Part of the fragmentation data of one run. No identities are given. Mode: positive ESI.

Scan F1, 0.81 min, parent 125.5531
<pre>
88.9396: 20;
88.9526: 23;
89.9678: 24;
97.0100: 40;
99.0014: 21;
105.0050: 22;
105.0389: 68;
114.0433: 100;
116.0054: 15;
117.0122: 18
</pre>

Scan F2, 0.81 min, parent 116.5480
<pre>
87.0299: 46;
96.0340: 100;
105.0383: 36;
105.0719: 20;
114.0431: 56;
115.0123: 69
</pre>

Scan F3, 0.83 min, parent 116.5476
<pre>
95.0296: 21;
97.9523: 12;
105.0406: 12;
106.0402: 15;
114.0441: 100
</pre>

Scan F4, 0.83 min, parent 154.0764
<pre>
97.0023: 7;
105.0379: 22;
109.1031: 8;
112.9914: 5;
114.0455: 20;
115.0075: 6;
124.9717: 10;
125.0395: 9;
132.0432: 8;
133.0139: 6;
134.0569: 10;
136.1057: 11;
136.9521: 5;
137.1067: 5;
143.0654: 8;
144.0519: 5;
151.0284: 10;
154.0760: 100
</pre>

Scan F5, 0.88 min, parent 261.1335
<pre>
157.0829: 2;
187.0324: 3;
189.0389: 2;
189.0633: 1;
191.0545: 2;
193.0137: 2;
198.1267: 1;
206.9213: 1;
207.0541: 2;
209.0690: 9;
219.0535: 5;
220.0639: 2;
221.9265: 3;
237.0650: 10;
238.0723: 2;
242.9588: 2;
243.1261: 1;
249.9544: 3;
252.9584: 2;
259.0052: 1;
259.1464: 3;
261.1310: 100
</pre>

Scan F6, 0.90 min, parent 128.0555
<pre>
87.0320: 23;
96.0372: 19;
99.0057: 21;
105.0255: 22;
105.0390: 100;
114.0432: 46;
115.0065: 31
</pre>

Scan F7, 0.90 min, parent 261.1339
<pre>
132.1143: 3;
156.9790: 3;
157.0852: 2;
175.0310: 2;
191.0639: 2;
207.0555: 4;
212.9269: 2;
215.0715: 2;
219.0633: 4;
230.9276: 2;
234.9615: 2;
237.0614: 11;
238.0465: 2;
238.0775: 3;
239.0591: 2;
239.0822: 2;
241.1558: 2;
242.9429: 2;
243.1328: 7;
245.0711: 2;
249.0869: 2;
261.1310: 100
</pre>

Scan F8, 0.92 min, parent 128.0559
<pre>
96.0317: 29;
105.0421: 100;
113.9974: 24;
114.0484: 33;
115.0059: 46;
117.0958: 24
</pre>

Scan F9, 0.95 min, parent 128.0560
<pre>
80.9943: 6;
87.0260: 7;
96.0327: 28;
100.1130: 9;
105.0406: 94;
108.9175: 4;
114.0448: 100;
115.0074: 9;
115.0391: 5
</pre>

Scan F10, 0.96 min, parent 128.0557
<pre>
80.9944: 9;
87.0259: 15;
96.0348: 18;
96.9958: 15;
98.0270: 15;
99.0021: 10;
105.0372: 99;
106.0617: 4;
106.9026: 13;
106.9982: 7;
108.9892: 9;
114.0435: 100;
114.1050: 4;
115.0070: 21;
116.9293: 13;
117.0109: 12;
117.0476: 13;
126.0513: 17
</pre>

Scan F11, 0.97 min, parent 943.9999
<pre>
157.0849: 18;
182.8666: 5;
721.0584: 8;
722.1266: 6;
723.5048: 12;
748.8207: 16;
803.6880: 3;
807.6667: 9;
853.6185: 16;
868.6257: 8;
943.9938: 100
</pre>

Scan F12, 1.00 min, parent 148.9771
<pre>
84.9622: 21;
87.0259: 37;
88.9842: 25;
94.9404: 28;
96.0250: 41;
105.0379: 100;
114.0448: 52;
115.9989: 16;
116.9333: 36;
126.0435: 38;
128.0531: 35;
128.1559: 8;
130.9916: 18
</pre>

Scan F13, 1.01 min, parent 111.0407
<pre>
79.0182: 49;
88.0270: 77;
97.0292: 100;
97.1363: 6;
100.0311: 87
</pre>

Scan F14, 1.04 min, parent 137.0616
<pre>
84.9600: 55;
96.0342: 100;
102.9930: 56;
115.0057: 49;
116.0002: 42;
120.9802: 77;
122.9852: 69;
125.8800: 16;
126.0911: 13;
126.1444: 19;
126.9673: 48;
133.9771: 7;
134.9454: 33
</pre>

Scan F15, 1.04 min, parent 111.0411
<pre>
74.9813: 26;
79.0197: 100;
88.0156: 87;
96.0100: 97;
97.0271: 72;
98.8903: 10;
100.0312: 94;
100.9818: 21
</pre>

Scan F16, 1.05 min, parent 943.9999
<pre>
605.7182: 9;
688.6717: 8;
750.9789: 6;
761.6987: 11;
861.6644: 4;
886.6208: 7;
943.9969: 100
</pre>

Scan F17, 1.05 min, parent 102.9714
<pre>
84.9601: 100;
88.0242: 61;
91.0258: 14;
97.0293: 31;
102.9717: 36
</pre>

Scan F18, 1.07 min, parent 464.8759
<pre>
175.9350: 26;
192.0625: 26;
213.0004: 27;
266.0532: 31;
314.8675: 26;
350.8755: 79;
368.8835: 82;
374.8221: 31;
382.0305: 28;
406.2855: 34;
410.8337: 42;
411.8446: 26;
412.8787: 38;
428.8627: 39;
430.8803: 33;
437.1679: 30;
446.8620: 100;
447.8671: 59;
448.8642: 32;
454.8156: 27;
463.1922: 24;
464.8750: 67
</pre>

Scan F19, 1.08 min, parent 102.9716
<pre>
84.9608: 100;
88.0220: 20;
89.0227: 13;
102.9712: 31
</pre>

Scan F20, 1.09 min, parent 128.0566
<pre>
88.9262: 11;
92.9495: 13;
97.0074: 16;
100.0251: 11;
104.0283: 8;
104.9378: 14;
105.0399: 100;
105.9921: 15;
114.0435: 46;
115.0046: 11;
117.0462: 14
</pre>

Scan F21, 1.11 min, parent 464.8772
<pre>
154.0771: 25;
185.0137: 29;
233.0849: 29;
242.9802: 26;
314.8606: 35;
368.8832: 29;
369.8730: 25;
374.8173: 59;
375.8079: 25;
386.8927: 23;
405.8496: 27;
410.8366: 39;
412.8383: 25;
418.8406: 26;
422.9628: 24;
428.8528: 100;
430.8669: 29;
445.0451: 23;
446.8796: 58;
447.8676: 95;
448.8638: 43;
464.8742: 77
</pre>

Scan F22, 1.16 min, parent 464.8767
<pre>
314.8533: 64;
315.8483: 20;
316.8544: 24;
324.8601: 23;
332.8716: 22;
338.8766: 25;
350.8721: 43;
356.8219: 22;
370.8771: 21;
374.8208: 35;
375.8297: 19;
388.8929: 29;
391.8450: 22;
392.8304: 50;
410.8398: 84;
428.8652: 25;
430.8548: 26;
445.8436: 19;
446.8705: 89;
447.0432: 23;
447.8598: 31;
464.8757: 100
</pre>

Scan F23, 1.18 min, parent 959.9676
<pre>
489.3009: 35;
562.6751: 14;
605.9282: 8;
625.8292: 19;
635.7353: 26;
700.5242: 6;
713.9539: 18;
762.3217: 22;
791.7476: 11;
812.1808: 5;
814.6432: 15;
842.6836: 14;
860.6162: 13;
875.7678: 23;
914.8972: 16;
955.6323: 24;
957.9758: 26;
959.9592: 100
</pre>

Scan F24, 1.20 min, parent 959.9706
<pre>
390.9727: 11;
691.7441: 12;
692.9261: 9;
765.6468: 12;
791.1599: 10;
798.6813: 2;
802.1409: 17;
807.6791: 10;
865.9646: 11;
875.7496: 9;
896.6531: 16;
911.5736: 11;
923.0137: 7;
959.9639: 100
</pre>

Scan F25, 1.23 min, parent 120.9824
<pre>
79.0220: 6;
84.9603: 100;
97.0277: 3;
102.9692: 32;
109.0650: 5;
120.9795: 26
</pre>

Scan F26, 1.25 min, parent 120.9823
<pre>
84.9599: 100;
85.9634: 11;
99.0024: 5;
102.0126: 5;
102.9723: 54;
103.9401: 5;
103.9720: 4;
120.9810: 23
</pre>

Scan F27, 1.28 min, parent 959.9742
<pre>
234.9281: 16;
455.9525: 11;
588.7960: 12;
671.7820: 16;
673.7356: 9;
705.6920: 6;
747.3231: 18;
753.7703: 4;
805.1259: 8;
850.5904: 6;
929.5543: 7;
958.0063: 7;
958.1133: 8;
959.9625: 100
</pre>

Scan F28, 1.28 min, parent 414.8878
<pre>
253.9079: 32;
310.9092: 28;
315.8507: 36;
319.0019: 35;
322.3983: 23;
332.8503: 27;
334.8620: 24;
342.8615: 20;
343.8608: 48;
351.0125: 28;
352.8761: 23;
354.8959: 26;
354.9490: 21;
367.1737: 21;
368.8788: 100;
370.8767: 20;
371.8365: 25;
379.8783: 25;
386.9039: 26;
395.1429: 21;
396.8969: 54;
399.9202: 30
</pre>

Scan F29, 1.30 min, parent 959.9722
<pre>
335.8996: 4;
406.8319: 12;
426.1224: 7;
603.6623: 24;
636.9041: 16;
667.1189: 40;
685.4415: 35;
690.0358: 10;
711.9482: 19;
730.7355: 28;
788.7342: 23;
824.6937: 12;
826.2584: 29;
828.0295: 21;
863.1332: 8;
868.1295: 37;
877.6502: 32;
887.6397: 21;
957.9826: 15;
959.9606: 100
</pre>

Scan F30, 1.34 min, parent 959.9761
<pre>
341.9383: 60;
487.7361: 100;
518.2982: 76;
612.6743: 39;
690.7447: 87;
706.7014: 62;
718.5831: 36;
780.8101: 20;
824.1850: 61;
847.9456: 50;
852.8228: 57;
857.6579: 45;
875.6769: 66;
949.9621: 43;
950.1325: 27
</pre>

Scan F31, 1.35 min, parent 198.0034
<pre>
84.9874: 36;
138.9641: 44;
156.9637: 23;
166.9509: 43;
173.9808: 12;
174.0183: 21;
174.9730: 53;
176.9795: 62;
177.2171: 6;
178.9728: 25;
179.9883: 23;
188.9805: 32;
192.9954: 32;
193.9796: 34;
194.9088: 28;
195.9113: 29;
198.0041: 100
</pre>

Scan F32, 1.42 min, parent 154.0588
<pre>
100.9924: 52;
101.0273: 53;
106.9967: 37;
107.9626: 43;
119.0368: 62;
125.0120: 67;
132.0432: 66;
133.9790: 100;
141.0484: 52;
142.9866: 75;
145.0114: 50;
148.0217: 59
</pre>

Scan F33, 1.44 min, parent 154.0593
<pre>
92.0072: 6;
124.9706: 5;
125.0019: 13;
125.0248: 3;
133.9766: 6;
136.0744: 9;
141.0518: 16;
154.0575: 100
</pre>

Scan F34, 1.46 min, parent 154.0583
<pre>
88.9540: 13;
98.9806: 15;
102.9717: 14;
115.9690: 17;
125.0031: 31;
132.0464: 58;
136.0730: 9;
141.0503: 38;
154.0562: 100
</pre>

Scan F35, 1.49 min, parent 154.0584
<pre>
98.9736: 12;
106.9951: 14;
110.9741: 7;
124.9793: 13;
125.0013: 17;
126.0042: 20;
131.9758: 32;
132.0416: 17;
132.0587: 16;
133.9836: 16;
134.1717: 2;
141.0478: 29;
154.0585: 100
</pre>

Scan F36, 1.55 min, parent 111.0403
<pre>
79.0207: 21;
88.0235: 100;
91.0289: 26;
92.1048: 4;
96.0110: 22;
96.0413: 20;
97.0275: 75;
99.0127: 7;
101.0887: 15;
109.0361: 11
</pre>

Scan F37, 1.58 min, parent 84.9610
<pre>
84.9619: 100
</pre>

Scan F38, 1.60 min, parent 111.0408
<pre>
78.9200: 59;
79.0186: 100;
88.0206: 29;
95.9624: 18;
97.0274: 24;
99.0142: 62;
100.0333: 44
</pre>

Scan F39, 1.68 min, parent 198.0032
<pre>
84.9570: 23;
102.9709: 39;
156.9651: 24;
157.1184: 11;
157.1374: 11;
159.9732: 17;
160.9642: 11;
161.0116: 33;
162.9510: 9;
174.9683: 73;
175.0432: 34;
176.9735: 19;
184.9639: 36;
186.9909: 21;
188.9772: 12;
192.9665: 26;
192.9952: 38;
194.9884: 14;
198.0042: 100
</pre>

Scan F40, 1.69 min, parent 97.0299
<pre>
92.0596: 100
</pre>

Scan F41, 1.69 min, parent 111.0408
<pre>
82.0613: 11;
87.9430: 48;
88.0225: 100;
99.0086: 28
</pre>

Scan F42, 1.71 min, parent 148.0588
<pre>
84.9591: 16;
88.9350: 18;
106.9619: 14;
124.9746: 19;
126.0475: 19;
134.9770: 5;
135.9838: 17;
138.9894: 11;
139.0531: 100;
148.0579: 59
</pre>

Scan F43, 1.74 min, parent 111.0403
<pre>
79.0189: 75;
87.0055: 79;
88.0212: 65;
88.8992: 20;
97.0428: 100
</pre>

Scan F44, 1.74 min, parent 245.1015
<pre>
216.9718: 5;
219.0564: 11;
221.9258: 8;
225.9458: 10;
230.9062: 8;
245.1003: 100
</pre>

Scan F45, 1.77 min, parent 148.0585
<pre>
86.9767: 8;
103.9699: 13;
105.0353: 17;
108.0200: 13;
116.8586: 10;
117.0467: 14;
119.0666: 10;
126.9691: 14;
130.0081: 10;
133.0175: 14;
135.0479: 16;
139.0520: 100;
142.9848: 5;
145.0175: 14;
148.0605: 35
</pre>

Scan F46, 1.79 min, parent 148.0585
<pre>
84.9601: 12;
84.9894: 8;
88.9825: 10;
92.9520: 11;
105.0446: 18;
124.9718: 11;
126.0465: 14;
129.0266: 12;
130.0067: 4;
135.0511: 13;
139.0531: 100;
148.0568: 16
</pre>

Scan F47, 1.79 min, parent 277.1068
<pre>
136.0803: 3;
194.9137: 11;
198.9298: 4;
201.9072: 3;
203.9179: 3;
212.9210: 5;
216.9396: 4;
222.9162: 3;
229.9207: 3;
230.9316: 6;
234.9513: 13;
239.9417: 4;
248.9348: 4;
251.0903: 4;
252.9258: 5;
258.9099: 3;
258.9389: 5;
260.9112: 4;
266.9566: 4;
269.9192: 5;
275.1157: 8;
277.1041: 100
</pre>

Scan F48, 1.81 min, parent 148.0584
<pre>
84.9589: 29;
88.9553: 15;
104.0311: 25;
115.1121: 4;
119.0041: 17;
126.0470: 46;
130.9565: 18;
138.9924: 9;
139.0535: 100;
139.0778: 25;
144.9815: 15;
148.0579: 70
</pre>

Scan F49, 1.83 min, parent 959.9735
<pre>
361.4428: 2;
432.8347: 8;
578.2499: 7;
646.6589: 6;
802.6660: 6;
848.6382: 5;
900.0961: 1;
900.2598: 2;
900.3566: 2;
900.9185: 2;
904.5916: 5;
905.7062: 4;
933.4617: 9;
951.4979: 5;
958.0232: 6;
959.9662: 100
</pre>

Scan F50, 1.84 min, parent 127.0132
<pre>
87.0306: 100;
99.0063: 40;
105.0364: 80;
114.0412: 98;
117.0145: 31;
120.9802: 74;
125.0190: 56
</pre>

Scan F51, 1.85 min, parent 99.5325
<pre>
79.0188: 46;
88.0248: 100;
97.0257: 29
</pre>

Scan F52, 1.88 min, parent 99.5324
<pre>
80.9965: 28;
88.0235: 86;
97.0303: 100
</pre>

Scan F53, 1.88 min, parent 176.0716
<pre>
106.9908: 7;
113.0947: 4;
115.9581: 4;
125.9869: 2;
132.0319: 5;
133.9790: 4;
138.9649: 6;
141.0435: 1;
154.0589: 30;
156.9734: 17;
157.9618: 11;
158.0101: 3;
158.9721: 6;
159.0011: 1;
163.0290: 5;
176.0711: 100
</pre>

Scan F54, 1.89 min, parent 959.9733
<pre>
319.9297: 5;
446.8478: 5;
542.2999: 11;
611.5679: 2;
653.3678: 9;
737.6652: 6;
789.9753: 2;
797.7490: 6;
833.3149: 1;
867.6632: 5;
881.2208: 5;
883.0085: 6;
898.1131: 6;
940.9859: 5;
957.9887: 9;
959.9721: 100
</pre>

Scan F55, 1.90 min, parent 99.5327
<pre>
88.0237: 100;
97.0265: 5
</pre>

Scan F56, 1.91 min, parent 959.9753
<pre>
257.0506: 9;
589.2661: 12;
601.9502: 8;
659.3256: 16;
689.2126: 10;
764.8336: 19;
808.7044: 9;
809.6375: 10;
814.6554: 15;
875.6270: 7;
904.6527: 7;
921.9898: 12;
958.0093: 9;
959.9739: 100
</pre>

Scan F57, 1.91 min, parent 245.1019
<pre>
163.0836: 12;
185.7850: 6;
186.9360: 10;
186.9955: 4;
198.9558: 12;
216.9707: 9;
221.9321: 5;
222.9341: 9;
229.1848: 8;
231.9976: 12;
232.9284: 8;
234.9411: 12;
245.0995: 100
</pre>

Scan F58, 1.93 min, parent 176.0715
<pre>
106.9914: 10;
117.9995: 2;
120.9519: 3;
132.0455: 10;
138.9666: 4;
141.9559: 2;
154.0576: 19;
155.0569: 4;
156.9624: 5;
157.9747: 3;
158.0105: 4;
158.9720: 4;
159.0787: 4;
160.0397: 3;
161.0002: 1;
176.0698: 100
</pre>

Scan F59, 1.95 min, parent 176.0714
<pre>
110.0265: 3;
113.9848: 3;
119.0051: 3;
124.9862: 2;
132.0450: 7;
138.9644: 3;
139.9640: 2;
145.0173: 6;
154.0563: 32;
156.9607: 9;
156.9762: 12;
157.9998: 4;
158.9743: 4;
163.0321: 4;
171.0340: 3;
172.9698: 4;
176.0721: 100
</pre>

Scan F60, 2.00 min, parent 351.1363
<pre>
167.1004: 15;
181.0367: 9;
189.0465: 12;
215.0222: 22;
221.0527: 12;
248.8484: 10;
263.0791: 46;
268.9272: 12;
269.0962: 17;
281.0865: 9;
292.8883: 9;
300.9243: 11;
307.0757: 9;
307.1100: 15;
311.2289: 15;
312.8792: 13;
324.9296: 15;
332.4036: 16;
334.0286: 12;
340.8935: 15;
349.1838: 21;
351.1363: 100
</pre>

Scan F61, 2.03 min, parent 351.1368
<pre>
243.0614: 12;
245.0580: 38;
245.8686: 21;
247.0787: 16;
254.0423: 24;
258.9044: 12;
263.0774: 43;
274.9691: 13;
277.0866: 13;
289.0973: 16;
303.0443: 13;
304.9703: 12;
310.0949: 16;
310.9003: 14;
312.9315: 13;
313.8976: 16;
327.1348: 13;
328.9469: 14;
329.8861: 12;
333.0231: 12;
349.1783: 32;
351.1322: 100
</pre>

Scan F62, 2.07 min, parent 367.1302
<pre>
189.0425: 3;
207.0549: 4;
233.0683: 9;
251.0818: 11;
277.0969: 16;
321.1224: 100;
322.1248: 15
</pre>

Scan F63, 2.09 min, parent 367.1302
<pre>
189.0434: 6;
207.0527: 6;
233.0695: 9;
251.0785: 13;
259.0855: 3;
277.0966: 19;
321.1227: 100;
322.1265: 14
</pre>

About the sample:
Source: Homo sapiens
Mass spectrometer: maXis
Sample: clinical group: healthy; extract: ethanol-water 1:1; method: C18 reverse phase, ESI positive, maXis; material: facial skin swab
Data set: Shiseido skin samples
Keywords: skin, beauty products
